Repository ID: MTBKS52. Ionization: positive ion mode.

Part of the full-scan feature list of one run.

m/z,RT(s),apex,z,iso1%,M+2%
1080.173,56,4.3e1,-,-,-
542.103,56,2.8e1,-,-,-
184.068,56,1.5e1,-,-,-
868.186,57,5.4e1,-,-,-
134.049,57,4.9e1,-,-,-
115.044,57,4.4e1,-,-,-
109.034,57,4.2e1,-,-,-
708.174,57,3.8e1,-,-,-
385.070,57,3.6e1,-,-,-
367.082,57,2.6e1,-,-,-
136.066,57,5.4e1,-,-,-
448.148,57,4.8e1,-,-,-
152.061,57,4.4e1,-,-,-
133.062,57,3.1e1,-,-,-
370.066,57,2.8e1,-,-,-
475.138,57,2.4e1,-,-,-
157.015,57,2.1e1,-,-,-
1066.248,58,4.9e1,-,-,-
146.097,58,4.6e1,-,-,-
837.073,58,5.5e1,-,-,-
776.057,58,5.4e1,-,-,-
775.073,59,4.1e1,-,-,-
553.034,59,3.0e1,-,-,-
397.021,59,2.5e1,-,-,-
499.084,59,3.5e1,-,-,-
518.977,59,2.2e1,-,-,-
210.940,59,1.5e1,-,-,-
219.020,59,1.1e1,-,-,-
577.054,60,1.4e1,-,-,-
460.179,60,6.2e1,-,-,-
463.033,60,1.8e1,-,-,-
592.951,61,1.0e1,-,-,-
434.992,61,2.4e1,-,-,-
876.021,61,8.1e0,-,-,-
494.994,62,4.1e1,-,-,-
138.054,63,1.8e1,-,-,-
185.003,64,2.5e1,-,-,-
247.040,64,4.1e1,-,-,-
147.081,64,2.5e1,-,-,-
189.039,65,2.2e1,-,-,-
